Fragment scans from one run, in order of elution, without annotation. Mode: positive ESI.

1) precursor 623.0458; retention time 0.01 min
major, > 50 %: m/z 540.0062
moderate, 10–50 %: m/z 393.9716 455.9903 475.9944 477.9892 541.0101 558.0182
minor, ≤ 10 %: m/z 331.9537 395.9632 413.9770 415.9738 457.9833

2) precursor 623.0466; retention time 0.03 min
major, > 50 %: m/z 540.0071
moderate, 10–50 %: m/z 393.9710 415.9728 455.9884 475.9960 477.9897 541.0082 558.0166
minor, ≤ 10 %: m/z 289.9442 331.9555 351.9620 413.9775 457.9829 478.9884

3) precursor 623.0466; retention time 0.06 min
major, > 50 %: m/z 540.0067
moderate, 10–50 %: m/z 393.9708 413.9762 415.9729 455.9884 475.9959 477.9897 541.0084 558.0174
minor, ≤ 10 %: m/z 289.9452 331.9542 351.9616 353.9545 457.9850

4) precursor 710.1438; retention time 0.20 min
major, > 50 %: m/z 72.0813 89.1080
moderate, 10–50 %: m/z 708.0135
minor, ≤ 10 %: m/z 90.1117 602.0229 690.0064

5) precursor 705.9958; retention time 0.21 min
major, > 50 %: m/z 72.0815 89.1079
moderate, 10–50 %: m/z 602.0233
minor, ≤ 10 %: m/z 90.1123 690.0016

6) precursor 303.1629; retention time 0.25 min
major, > 50 %: m/z 123.0925 213.1242
moderate, 10–50 %: m/z 108.0687 121.0770 122.0846 123.0562 137.0723 149.0706 151.0865 163.0872 167.0820 179.0828 215.1058
minor, ≤ 10 %: m/z 107.0609 124.0971 129.1029 135.0908 138.0758 165.1030 191.0829 195.1127 197.0943 209.0936 211.1092 214.1268 227.1043 228.1115 237.1258

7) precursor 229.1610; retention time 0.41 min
major, > 50 %: m/z 70.0661 142.0870
moderate, 10–50 %: m/z 96.0813 114.0567
minor, ≤ 10 %: m/z 58.0650 68.0495 84.0439 97.0875 98.0602 114.0915 116.0718 143.0892

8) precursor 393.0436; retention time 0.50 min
major, > 50 %: m/z 156.9814 174.9916
moderate, 10–50 %: m/z 138.9708 193.0022 275.0078
minor, ≤ 10 %: m/z 110.9757 128.9871 157.9823 175.9946 190.9642 194.0058 195.0052 211.0115 256.9988 293.0142

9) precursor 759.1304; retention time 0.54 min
major, > 50 %: m/z 622.0287
moderate, 10–50 %: m/z 121.0655 138.0920 623.0312
minor, ≤ 10 %: m/z 122.0688 624.0343

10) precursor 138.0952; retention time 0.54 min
major, > 50 %: m/z 77.0394 91.0551 103.0546
moderate, 10–50 %: m/z 94.0422 95.0498 102.0465 105.0450 121.0653
minor, ≤ 10 %: m/z 65.0399 66.0454 75.0233 78.0443 81.0343 92.0587 93.0700 96.0532 104.0582 119.0503 120.0587

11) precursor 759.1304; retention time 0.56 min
major, > 50 %: m/z 622.0287
moderate, 10–50 %: m/z 121.0654 138.0919 623.0320
minor, ≤ 10 %: m/z 122.0688 139.0951 624.0330

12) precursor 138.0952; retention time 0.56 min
major, > 50 %: m/z 77.0393 91.0551
moderate, 10–50 %: m/z 65.0392 78.0441 94.0425 95.0497 102.0474 103.0548 105.0451
minor, ≤ 10 %: m/z 66.0456 75.0244 81.0337 92.0581 93.0712 96.0538 104.0581 106.0482 119.0487 120.0548 121.0656

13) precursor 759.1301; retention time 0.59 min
major, > 50 %: m/z 622.0292
moderate, 10–50 %: m/z 121.0655 138.0919 623.0314
minor, ≤ 10 %: m/z 122.0687 624.0316

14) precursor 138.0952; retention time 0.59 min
major, > 50 %: m/z 77.0394 91.0548
moderate, 10–50 %: m/z 94.0424 95.0499 102.0473 103.0547 105.0456
minor, ≤ 10 %: m/z 65.0394 78.0455 81.0347 92.0589 93.0704 96.0531 104.0582 106.0469 119.0503 121.0659

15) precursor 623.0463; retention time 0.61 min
major, > 50 %: m/z 540.0069
moderate, 10–50 %: m/z 331.9545 393.9710 415.9727 455.9895 475.9935 477.9911 558.0162
minor, ≤ 10 %: m/z 333.9503 351.9592 413.9787 457.9848 478.9888 541.0135

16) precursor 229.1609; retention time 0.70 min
major, > 50 %: m/z 70.0659 142.0870
moderate, 10–50 %: m/z 96.0819
minor, ≤ 10 %: m/z 68.0496 71.0691 72.0808 84.9603 97.0860 114.0552 114.0909 115.0584 124.0747 143.0909

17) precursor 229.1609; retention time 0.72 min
major, > 50 %: m/z 70.0662 142.0869
moderate, 10–50 %: m/z 96.0811 114.0554
minor, ≤ 10 %: m/z 68.0502 71.0685 97.0880 98.0594 114.0924 143.0907

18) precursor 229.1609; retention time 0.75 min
major, > 50 %: m/z 70.0658 142.0870
moderate, 10–50 %: m/z 96.0819 114.0554 114.0918
minor, ≤ 10 %: m/z 60.0824 68.0510 71.0689 84.9632 110.0687 116.0709 124.0773 143.0908

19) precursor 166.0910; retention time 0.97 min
major, > 50 %: m/z 103.0548
moderate, 10–50 %: m/z 77.0388 91.0547 120.0812
minor, ≤ 10 %: m/z 79.0539 84.9606 93.0709 95.0511 102.0483 104.0580 105.0455 118.0647 119.0747 121.0834

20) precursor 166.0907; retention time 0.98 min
major, > 50 %: m/z 103.0548
moderate, 10–50 %: m/z 77.0392 91.0550 120.0813
minor, ≤ 10 %: m/z 79.0549 93.0698 95.0497 102.0473 104.0582 105.0456 118.0658 119.0741 121.0846

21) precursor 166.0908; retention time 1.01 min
major, > 50 %: m/z 103.0550
moderate, 10–50 %: m/z 77.0393 91.0550 105.0454 120.0816
minor, ≤ 10 %: m/z 78.0429 79.0550 93.0709 95.0500 102.0473 104.0582 118.0653 119.0734 121.0850

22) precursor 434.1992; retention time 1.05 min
major, > 50 %: m/z 169.0981 201.0700
moderate, 10–50 %: m/z 112.0405 112.1085 127.0882 159.0570 215.0851 235.0570 240.1726 249.0715 257.1997 267.1847 272.1457 289.1694 306.1296 323.1577 392.1760 417.1760
minor, ≤ 10 %: m/z 84.0808 146.0286 151.0880 153.1020 170.1000 183.1126 193.0468 218.0963 347.1576 406.1979

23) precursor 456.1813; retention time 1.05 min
major, > 50 %: m/z 279.1813 390.2088 438.1663
moderate, 10–50 %: m/z 206.0990 280.1860 304.1110 305.1596 323.2217 345.1411 391.2241 426.1591

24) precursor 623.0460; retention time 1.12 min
major, > 50 %: m/z 540.0067
moderate, 10–50 %: m/z 393.9711 413.9782 415.9723 455.9894 475.9950 477.9904 541.0077 558.0153
minor, ≤ 10 %: m/z 331.9537 351.9616 353.9557 457.9817 478.9863 559.0176

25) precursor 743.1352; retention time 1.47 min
major, > 50 %: m/z 622.0284
moderate, 10–50 %: m/z 105.0704 122.0967 623.0312
minor, ≤ 10 %: m/z 624.0337

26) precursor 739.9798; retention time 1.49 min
major, > 50 %: m/z 622.0311
moderate, 10–50 %: m/z 105.0712 122.0966
minor, ≤ 10 %: m/z 123.1013 623.0363 644.0125

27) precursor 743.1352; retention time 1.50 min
major, > 50 %: m/z 622.0282
moderate, 10–50 %: m/z 105.0707 122.0967 623.0383
minor, ≤ 10 %: m/z 123.0993 624.0269 644.0172

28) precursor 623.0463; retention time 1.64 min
major, > 50 %: m/z 540.0066
moderate, 10–50 %: m/z 393.9697 413.9760 455.9877 475.9950 477.9908 541.0079 558.0176
minor, ≤ 10 %: m/z 289.9429 331.9555 351.9603 353.9574 415.9756 457.9838 559.0134

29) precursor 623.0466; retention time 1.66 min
major, > 50 %: m/z 540.0067
moderate, 10–50 %: m/z 393.9719 415.9716 455.9877 475.9940 477.9909 558.0186
minor, ≤ 10 %: m/z 125.9910 289.9436 331.9554 351.9601 373.9617 413.9788 457.9830 541.0099

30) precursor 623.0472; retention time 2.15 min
major, > 50 %: m/z 540.0067
moderate, 10–50 %: m/z 393.9713 413.9781 415.9733 455.9892 475.9927 477.9893 541.0053 558.0165
minor, ≤ 10 %: m/z 331.9547 457.9864

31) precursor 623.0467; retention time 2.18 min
major, > 50 %: m/z 540.0056
moderate, 10–50 %: m/z 393.9737 413.9767 415.9718 455.9885 475.9937 477.9896 541.0093 558.0170
minor, ≤ 10 %: m/z 289.9450 331.9546 351.9613 353.9568 457.9820 559.0200

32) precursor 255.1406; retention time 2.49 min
major, > 50 %: m/z 148.1125
moderate, 10–50 %: m/z 84.0812 94.0660 118.0649 120.0813 132.0820 133.0899 134.0952 149.1173 158.0986 175.1230
minor, ≤ 10 %: m/z 84.9604 91.0529 92.0544 93.0578 95.0579 106.0652 107.0731 110.0713 119.0846 122.0602 130.0666 131.0847 143.0734 146.0967 160.0980 163.1213 173.1047

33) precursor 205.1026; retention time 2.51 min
major, > 50 %: m/z 118.0659 143.0735
moderate, 10–50 %: m/z 91.0549 115.0551 116.0600 117.0589 130.0654 132.0812 142.0659 144.0807 146.0607
minor, ≤ 10 %: m/z 92.0583 103.0555 119.0694 128.0504 131.0698 140.0500 147.0654 155.0640 159.0923 170.0606

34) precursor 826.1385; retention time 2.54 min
major, > 50 %: m/z 622.0276
moderate, 10–50 %: m/z 188.0714 205.0988 623.0320
minor, ≤ 10 %: m/z 189.0745 206.1024 249.0580

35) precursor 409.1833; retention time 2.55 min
major, > 50 %: m/z 120.0804
moderate, 10–50 %: m/z 103.0557 121.0834 146.0611 159.0779 165.1023 187.0716 188.0711
minor, ≤ 10 %: m/z 84.0831 110.0722 116.0375 144.0818 148.0602 160.0814 164.0691 189.0796 197.0545 205.0839 213.1221 217.0957 228.0521 243.0545 261.0540 262.1085 263.1013 280.1253 310.1805 334.1387

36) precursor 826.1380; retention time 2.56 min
major, > 50 %: m/z 622.0303
moderate, 10–50 %: m/z 188.0709 205.0972 623.0400
minor, ≤ 10 %: m/z 189.0782 206.1008 249.0653 464.1956 644.0127

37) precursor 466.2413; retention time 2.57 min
major, > 50 %: m/z 120.0816 130.0511 191.1192
moderate, 10–50 %: m/z 74.0604 84.0449 121.0875 147.0763 159.0785 170.0442 176.1054 186.0898 213.0887 219.1174 231.0996 248.1225
minor, ≤ 10 %: m/z 102.0549 110.0720 112.0396 127.0884 129.0630 134.0448 148.0788 217.0937 249.1236 258.1163 263.1074 279.0706 320.1615

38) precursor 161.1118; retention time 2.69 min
major, > 50 %: m/z 115.0550 117.0599 143.0735 144.0810
moderate, 10–50 %: m/z 89.0398 91.0555 116.0602 127.0553 128.0514 142.0649 145.0850 155.0613
minor, ≤ 10 %: m/z 77.0397 90.0466 92.0581 95.0494 102.0471 103.0546 104.0501 105.0448 118.0645 126.0474 129.0581 145.0663 146.0632

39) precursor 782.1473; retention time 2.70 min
major, > 50 %: m/z 144.0815
moderate, 10–50 %: m/z 145.0849 161.1080 622.0297
minor, ≤ 10 %: m/z 162.1122 623.0356

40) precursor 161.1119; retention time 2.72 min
major, > 50 %: m/z 115.0548 117.0595 143.0734 144.0810
moderate, 10–50 %: m/z 89.0391 90.0469 91.0550 116.0597 127.0551 128.0520 142.0661 155.0613
minor, ≤ 10 %: m/z 65.0391 77.0391 102.0469 103.0549 104.0536 105.0458 118.0639 126.0466 129.0567 130.0634 134.0604 145.0660 145.0846

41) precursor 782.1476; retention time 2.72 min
major, > 50 %: m/z 144.0815
moderate, 10–50 %: m/z 145.0850 161.1079 622.0290
minor, ≤ 10 %: m/z 162.1112 623.0309

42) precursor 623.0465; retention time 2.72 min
major, > 50 %: m/z 540.0067
moderate, 10–50 %: m/z 393.9715 415.9727 455.9878 475.9929 477.9897 541.0116 558.0176
minor, ≤ 10 %: m/z 289.9423 331.9531 351.9656 413.9776 457.9859

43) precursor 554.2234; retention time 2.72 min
major, > 50 %: m/z 120.0812
moderate, 10–50 %: m/z 173.0555 217.0865 235.1115 263.1037 274.1013 288.0818 320.1254 435.1465
minor, ≤ 10 %: m/z 70.0653 72.0797 121.0823 122.0912 145.0631 161.0554 198.0922 215.1384 216.0990 236.1092 246.1229 275.0999 292.1154 345.1562 389.1334 402.9919 417.1281 452.1567 554.2216

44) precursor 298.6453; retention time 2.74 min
major, > 50 %: m/z 110.0723
moderate, 10–50 %: m/z 74.0246 86.0979 120.0812 156.0774 234.1220 235.1194 251.1500 253.1224
minor, ≤ 10 %: m/z 70.0303 95.0602 104.0538 111.0759 116.0727 136.0783 140.0332 140.9174 141.1012 150.0707 157.0614 158.0444 166.0567 174.0270 202.1252 223.1528 253.1618 260.0618 272.0500

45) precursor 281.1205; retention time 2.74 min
major, > 50 %: m/z 120.0812
moderate, 10–50 %: m/z 103.0565 130.0649
minor, ≤ 10 %: m/z 84.9590 96.0810 118.0675 121.0847 136.0645 141.0055 146.0618 154.0687 157.0628 172.0768 175.0863 200.0704

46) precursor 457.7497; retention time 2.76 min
major, > 50 %: m/z 175.1196 255.1467 272.1723 385.2560 448.7310
moderate, 10–50 %: m/z 84.0438 86.0977 101.0719 140.0827 158.0923 168.0814 169.0622 185.0563 186.0878 216.0967 255.1108 256.0868 273.1221 273.1740 312.6793 344.1436 345.1432 366.1497 376.1924 384.1574 440.2238 449.2314 449.7369

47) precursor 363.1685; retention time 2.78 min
major, > 50 %: m/z 84.0461 86.0971 110.0714
moderate, 10–50 %: m/z 70.0293 70.0657 84.0824 102.0568 116.0734 129.1033 130.0505 136.0785 142.0514 156.0783 159.0777 166.0607 166.0894 181.0628 185.0583 201.1275 203.0670 223.1587 231.0608 235.1185 247.1314 251.1498 253.1298
minor, ≤ 10 %: m/z 104.0512 187.1041

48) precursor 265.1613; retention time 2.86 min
major, > 50 %: m/z 120.0812
moderate, 10–50 %: m/z 103.0556 121.0861
minor, ≤ 10 %: m/z 82.0680 110.0747 121.0668 123.0433 190.0618

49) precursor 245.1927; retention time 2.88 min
major, > 50 %: m/z 86.0973
moderate, 10–50 %: m/z 69.0699 70.0683
minor, ≤ 10 %: m/z 84.0449 112.0758 118.0643 119.0605 128.0622 170.0614 185.0779 224.9354

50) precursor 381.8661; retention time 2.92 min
major, > 50 %: m/z 110.0724 156.0777
moderate, 10–50 %: m/z 70.0661 86.0970 117.0676 145.0615 237.1378
minor, ≤ 10 %: m/z 60.0443 72.0819 84.0447 87.0552 95.0620 102.0552 111.0741 112.0871 120.0816 127.0504 144.0791 157.0818 185.1061 188.1024 199.1086 221.1324 227.1023 244.1656 255.1453 304.1762 341.2176

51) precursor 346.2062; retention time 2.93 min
major, > 50 %: m/z 72.0811 86.0971 201.1244
moderate, 10–50 %: m/z 110.0734 132.1031 247.1304
minor, ≤ 10 %: m/z 70.0645 73.0868 84.0824 87.1005 99.0918 111.0258 116.0324 120.0839 129.1044 136.0753 138.0934 142.0871 155.0666 155.1171 157.1299 163.9679 166.0877 202.1269 215.1045 215.1377 236.0753 265.1560

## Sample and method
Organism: Homo sapiens
MS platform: maXis
Preparation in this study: Fecal extracts analysed by C18 reversed-phase UHPLC coupled to a high-resolution Q-Exactive mass spectrometer.
Sample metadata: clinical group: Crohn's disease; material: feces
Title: IBD Severity Part 2 Human Samples
MassIVE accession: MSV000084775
